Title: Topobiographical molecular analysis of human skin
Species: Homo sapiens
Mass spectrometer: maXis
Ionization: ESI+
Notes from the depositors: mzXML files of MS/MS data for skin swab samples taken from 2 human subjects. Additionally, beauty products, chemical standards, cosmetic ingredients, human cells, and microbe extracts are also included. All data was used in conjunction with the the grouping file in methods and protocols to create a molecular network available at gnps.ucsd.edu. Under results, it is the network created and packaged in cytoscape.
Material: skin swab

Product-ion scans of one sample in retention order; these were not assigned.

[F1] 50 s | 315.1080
# above 50% of base peak
149.058
# 15-50%
105.032, 150.062, 177.090
# below 15%
126.983, 133.103, 135.039, 151.059, 172.022, 178.090, 204.964, 213.078, 227.098, 231.031, 251.898, 254.990, 258.056, 261.077

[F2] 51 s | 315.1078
# above 50% of base peak
149.058, 177.089
# 15-50%
105.032
# below 15%
125.127, 143.947, 147.115, 149.101, 150.062, 151.057, 165.099, 169.029, 244.009, 245.103, 260.120, 270.107, 285.178, 313.160, 313.205

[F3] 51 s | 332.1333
# above 50% of base peak
149.058
# 15-50%
105.033, 150.062
# below 15%
105.001, 106.034, 114.087, 127.074, 151.070, 151.091, 155.069, 171.170, 191.061, 219.063, 228.138, 239.074, 286.126, 295.194, 313.198

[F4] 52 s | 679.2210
# above 50% of base peak
337.103, 365.134
# 15-50%
338.105, 366.136
# below 15%
149.051, 150.064, 163.077, 163.100, 164.078, 249.154, 296.211, 332.160, 349.155, 361.175, 367.143, 500.881, 530.596, 640.959

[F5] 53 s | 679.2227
# above 50% of base peak
337.103, 365.134
# 15-50%
338.110, 366.138
# below 15%
149.057, 163.074, 167.062, 197.010, 261.111, 264.173, 308.012, 336.912, 339.100, 366.191, 367.136

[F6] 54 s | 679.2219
# above 50% of base peak
337.102, 365.134
# 15-50%
366.134
# below 15%
163.072, 177.089, 261.108, 279.087, 319.105, 334.144, 338.107, 476.981, 567.842, 615.777, 653.345, 660.029

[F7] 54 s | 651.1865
# above 50% of base peak
337.103
# 15-50%
338.106
# below 15%
150.064, 195.009, 233.081, 240.928, 261.110, 337.219, 339.108, 362.850, 365.140, 368.973, 438.311, 511.774

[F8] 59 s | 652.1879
# above 50% of base peak
337.104
# 15-50%
338.104
# below 15%
131.065, 233.078, 234.942, 261.104, 320.029, 339.108, 340.117, 365.134, 381.140, 481.097, 649.590

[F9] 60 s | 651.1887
# above 50% of base peak
337.103
# 15-50%
365.132
# below 15%
105.032, 205.981, 269.114, 282.850, 323.088, 338.108, 339.108, 339.223, 366.142, 405.929, 449.934, 528.135

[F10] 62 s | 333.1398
# above 50% of base peak
149.058
# 15-50%
105.032
# below 15%
106.038, 117.057, 121.095, 123.076, 150.061, 171.095, 199.063, 217.081, 239.218, 248.833, 265.175, 281.047, 296.047, 313.102, 331.171

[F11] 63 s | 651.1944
# above 50% of base peak
337.103
# 15-50%
338.105
# below 15%
105.032, 294.980, 300.990, 339.107, 340.116, 365.138, 490.862, 610.308, 635.303

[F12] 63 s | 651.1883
# above 50% of base peak
337.102
# 15-50%
338.106
# below 15%
150.059, 218.930, 248.943, 274.005, 325.164, 339.110, 343.149, 351.138, 365.126, 464.121, 485.061, 553.849, 590.250, 629.075

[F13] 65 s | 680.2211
# above 50% of base peak
365.134
# 15-50%
337.100, 366.136
# below 15%
105.034, 149.058, 170.002, 337.332, 338.108, 339.112, 340.106, 354.181, 368.136, 381.117, 391.074, 400.357, 534.009

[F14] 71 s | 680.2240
# above 50% of base peak
337.102, 365.133
# 15-50%
366.139
# below 15%
163.075, 215.053, 261.111, 302.216, 338.104, 338.161, 339.117, 367.144, 383.060, 427.034, 604.624, 618.074

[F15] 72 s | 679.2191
# above 50% of base peak
337.103, 365.134
# 15-50%
338.109, 366.136
# below 15%
105.032, 163.071, 205.112, 225.047, 276.202, 339.104, 364.777, 365.079, 367.137, 381.121, 448.492, 493.125, 583.185, 588.247

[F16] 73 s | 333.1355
# above 50% of base peak
149.059
# 15-50%
150.062
# below 15%
105.033, 184.015, 315.037, 331.269

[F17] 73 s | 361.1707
# above 50% of base peak
163.074
# 15-50%
105.032
# below 15%
106.034, 116.051, 132.977, 149.984, 164.077, 168.104, 178.095, 233.072, 263.072, 264.913, 313.215, 328.200, 333.258

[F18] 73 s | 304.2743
# above 50% of base peak
285.276
# 15-50%
286.281
# below 15%
106.035, 113.057, 122.035, 138.064, 145.083, 151.074, 163.074, 211.195, 212.216, 213.049, 270.198, 281.094, 281.891, 287.057, 287.287, 302.129

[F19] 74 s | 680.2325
# above 50% of base peak
365.133
# 15-50%
337.102, 338.107, 366.138
# below 15%
177.965, 261.102, 278.997, 337.237, 340.113, 341.199, 363.260, 366.042, 367.139, 453.153, 508.003, 528.939, 530.088, 551.269

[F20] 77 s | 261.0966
# above 50% of base peak
112.116, 114.061, 143.997, 151.045, 167.139, 188.108, 192.008, 193.006, 197.004, 197.044, 201.125, 207.137, 217.996, 225.145, 228.051, 243.053, 244.223, 245.078

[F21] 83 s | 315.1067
# above 50% of base peak
149.059
# 15-50%
105.033, 177.089
# below 15%
99.119, 106.036, 142.944, 150.062, 163.077, 165.018, 175.998, 178.091, 179.092, 227.035, 240.148, 244.099, 272.271, 303.236, 306.162

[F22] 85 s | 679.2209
# above 50% of base peak
337.103, 365.135
# 15-50%
366.134
# below 15%
135.000, 164.077, 189.006, 228.962, 269.999, 338.106, 344.154, 366.012, 367.136, 429.062, 437.059, 462.106

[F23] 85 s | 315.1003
# above 50% of base peak
149.058
# 15-50%
105.033, 177.089
# below 15%
106.034, 149.019, 150.060, 163.077, 164.077, 179.089, 183.097, 221.186, 223.056, 227.877, 232.223, 253.006, 282.713, 290.271, 313.318

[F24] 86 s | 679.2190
# above 50% of base peak
337.103, 365.135
# 15-50%
366.138
# below 15%
163.077, 166.084, 267.054, 317.307, 338.106, 339.111, 343.151, 367.137, 381.109, 414.029, 435.025, 470.999, 569.943, 583.666, 593.423

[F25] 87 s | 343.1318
# above 50% of base peak
105.032, 163.073
# below 15%
123.116, 149.063, 164.076, 172.124, 183.100, 184.072, 221.095, 222.955, 241.951, 243.056, 279.038, 280.994, 283.024, 305.092, 326.111, 340.190

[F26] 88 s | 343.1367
# above 50% of base peak
163.074
# 15-50%
105.032, 164.076
# below 15%
183.094, 188.981, 239.093, 251.009, 251.166, 284.987, 301.131, 307.151, 313.173, 320.164, 341.271

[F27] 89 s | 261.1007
# above 50% of base peak
109.099, 125.096, 129.970, 130.047, 148.110, 171.118, 183.137, 187.073, 205.046, 243.143, 243.242, 245.063, 245.125, 259.254
# 15-50%
105.030, 115.051, 143.107, 225.140

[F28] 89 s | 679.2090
# above 50% of base peak
337.104, 365.133
# 15-50%
366.132
# below 15%
105.034, 163.070, 311.188, 336.227, 338.106, 339.108, 344.154, 365.024, 365.180, 368.139, 381.101, 405.197, 431.020, 475.918, 488.931

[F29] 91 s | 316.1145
# above 50% of base peak
149.059
# 15-50%
105.033, 177.089
# below 15%
106.033, 109.101, 122.068, 150.060, 151.067, 154.083, 178.093, 224.874, 230.882, 237.175, 246.958, 287.048, 298.275, 299.079, 299.258

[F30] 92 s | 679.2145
# above 50% of base peak
365.134
# 15-50%
337.103, 338.105, 366.138
# below 15%
105.034, 106.037, 339.105, 344.154, 353.201, 367.139, 375.215, 385.226, 447.335, 477.541, 485.061, 618.247

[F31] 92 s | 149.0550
# above 50% of base peak
149.058
# 15-50%
105.032
# below 15%
98.977, 106.035, 107.086, 113.957, 115.076, 119.051, 119.082, 121.027, 121.042, 129.031, 131.008, 132.002

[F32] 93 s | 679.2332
# above 50% of base peak
365.134
# 15-50%
337.103, 338.106, 366.136
# below 15%
129.022, 149.059, 159.005, 163.080, 243.093, 247.155, 300.053, 311.174, 336.858, 363.180, 367.136, 434.122, 554.177, 635.314

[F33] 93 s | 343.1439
# above 50% of base peak
163.074
# 15-50%
105.032
# below 15%
106.037, 116.010, 121.073, 135.044, 164.076, 165.128, 172.119, 189.017, 190.990, 209.083, 212.994, 225.146, 260.948, 280.098, 301.063, 301.218

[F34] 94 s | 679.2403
# above 50% of base peak
365.135
# 15-50%
337.102, 338.108, 366.135
# below 15%
134.974, 163.076, 194.967, 339.111, 365.989, 367.137, 396.096, 488.144, 575.548, 644.256

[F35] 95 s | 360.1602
# above 50% of base peak
163.074
# 15-50%
105.033, 164.075
# below 15%
116.051, 143.073, 177.089, 177.115, 214.031, 233.051, 258.018, 285.289, 292.065, 301.101

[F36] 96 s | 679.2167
# above 50% of base peak
337.103, 365.135
# 15-50%
366.134
# below 15%
211.060, 257.083, 329.188, 335.108, 337.036, 337.255, 338.105, 341.012, 343.016, 367.145, 523.117, 549.241, 581.957, 631.951, 633.441

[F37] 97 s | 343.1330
# above 50% of base peak
163.073
# 15-50%
105.032
# below 15%
106.035, 164.077, 268.886, 293.215

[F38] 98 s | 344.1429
# above 50% of base peak
105.033, 163.074
# below 15%
98.983, 105.054, 106.035, 111.045, 133.080, 139.040, 143.106, 155.091, 164.078, 165.076, 173.074, 173.098, 205.063, 223.903, 245.078, 315.041

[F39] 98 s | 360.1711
# above 50% of base peak
163.074
# 15-50%
105.031, 164.076
# below 15%
116.051, 127.143, 140.043, 151.123, 162.907, 164.021, 177.086, 225.074, 245.119, 268.029, 294.169, 331.211, 332.225, 335.214, 345.107

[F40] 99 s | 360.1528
# above 50% of base peak
163.074
# 15-50%
105.033, 164.076
# below 15%
106.033, 107.038, 120.069, 149.063, 162.892, 197.186, 274.085, 298.086, 301.139, 313.113, 313.205, 317.027, 321.106, 329.227, 357.282

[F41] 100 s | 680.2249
# above 50% of base peak
337.103, 365.133
# 15-50%
338.105, 366.134
# below 15%
161.058, 261.109, 339.109, 367.141, 393.157, 433.989, 447.016, 468.517

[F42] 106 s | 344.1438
# above 50% of base peak
163.074
# 15-50%
105.032
# below 15%
106.036, 107.034, 110.035, 125.056, 158.915, 164.078, 168.956, 183.059, 183.094, 185.075, 239.135, 265.017, 267.067, 279.120, 313.106, 325.662

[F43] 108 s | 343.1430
# above 50% of base peak
163.074
# 15-50%
105.032
# below 15%
106.035, 156.086, 164.077, 301.143, 327.075

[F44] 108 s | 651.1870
# above 50% of base peak
337.103
# 15-50%
338.106
# below 15%
174.015, 184.996, 218.181, 249.012, 249.053, 273.065, 316.128, 365.016, 365.137, 366.126, 444.112, 503.037

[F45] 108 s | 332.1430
# above 50% of base peak
149.058
# 15-50%
105.033
# below 15%
106.034, 150.059, 151.060, 160.057, 165.122, 167.074, 176.991, 201.955, 243.084, 253.953, 259.082, 295.100, 295.190, 300.139, 304.179

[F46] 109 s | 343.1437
# above 50% of base peak
163.074
# 15-50%
105.032, 164.077
# below 15%
91.054, 106.037, 149.067, 165.087, 182.981, 237.154, 239.139, 250.068, 253.047, 284.152, 289.171, 299.093, 315.136, 326.017, 327.073

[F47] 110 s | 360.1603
# above 50% of base peak
163.073
# 15-50%
105.032
# below 15%
164.077, 165.082

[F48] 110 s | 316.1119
# above 50% of base peak
149.059
# 15-50%
105.032, 150.060, 177.089
# below 15%
91.052, 106.034, 121.099, 137.091, 148.098, 151.062, 163.072, 171.104, 178.096, 206.061, 259.070, 279.227, 289.069, 292.069

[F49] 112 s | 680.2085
# above 50% of base peak
337.102, 365.133
# 15-50%
338.104, 366.139
# below 15%
140.064, 179.007, 335.189, 337.150, 339.106, 355.061, 363.165, 367.141, 392.038, 399.069, 428.119, 491.466, 530.129, 660.786

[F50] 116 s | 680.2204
# above 50% of base peak
337.103, 365.134
# 15-50%
366.137
# below 15%
161.993, 317.116, 337.245, 338.104, 367.144, 368.137, 426.254, 448.021, 517.557, 546.244, 596.668, 598.228, 622.188, 660.301, 677.966

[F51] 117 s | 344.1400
# above 50% of base peak
163.074
# 15-50%
105.033, 164.077
# below 15%
95.088, 106.035, 107.051, 125.054, 135.046, 150.984, 152.962, 154.058, 155.072, 170.056, 214.022, 227.164, 245.016, 265.092, 327.110

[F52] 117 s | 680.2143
# above 50% of base peak
337.103, 365.134
# 15-50%
366.139
# below 15%
137.059, 198.030, 229.043, 257.093, 259.051, 279.121, 287.085, 313.096, 338.105, 367.142, 368.153, 445.114, 486.069, 506.356, 580.031

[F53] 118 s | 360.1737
# above 50% of base peak
163.074
# 15-50%
105.032
# below 15%
106.035, 141.089, 162.869, 162.890, 164.076, 177.092, 185.072, 207.138, 240.990, 288.093, 316.051, 329.039, 343.152, 344.154, 345.138, 360.176

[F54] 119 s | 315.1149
# above 50% of base peak
149.058
# 15-50%
105.033, 177.089
# below 15%
106.039, 107.018, 149.024, 150.061, 151.143, 159.111, 169.054, 178.092, 185.074, 203.027, 209.080, 234.074, 253.177, 282.241, 297.037

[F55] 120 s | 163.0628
# above 50% of base peak
105.033
# 15-50%
106.035
# below 15%
96.993, 107.049, 114.953, 121.975, 125.985, 127.081, 129.088, 130.061, 133.101, 135.044, 139.047, 143.068, 145.051, 147.043, 161.002, 161.103

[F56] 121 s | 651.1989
# above 50% of base peak
337.103
# 15-50%
338.106
# below 15%
185.080, 261.106, 273.062, 292.087, 306.131, 307.112, 308.117, 309.121, 310.211, 317.119, 339.111, 365.135, 366.137, 438.178, 444.074, 566.114

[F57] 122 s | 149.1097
# above 50% of base peak
105.032
# 15-50%
86.107, 105.069, 132.002
# below 15%
106.038, 123.078, 124.974, 131.110, 140.059

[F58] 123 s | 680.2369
# above 50% of base peak
337.103, 365.133
# 15-50%
366.139
# below 15%
193.012, 243.078, 283.020, 305.102, 334.170, 338.110, 367.142, 372.188, 384.107, 397.081, 428.086, 443.107, 464.558, 498.916, 520.701

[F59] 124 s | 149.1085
# above 50% of base peak
105.032
# 15-50%
115.051
# below 15%
95.055, 106.035, 107.084, 112.004, 113.959, 122.033, 124.044, 125.040, 130.006, 132.000, 140.061, 146.037

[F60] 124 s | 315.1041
# above 50% of base peak
149.058
# 15-50%
105.031, 150.062, 177.090
# below 15%
106.037, 107.049, 138.981, 151.064, 188.160, 197.124, 199.069, 200.052, 203.109, 215.196, 270.090, 271.029, 273.262, 279.094
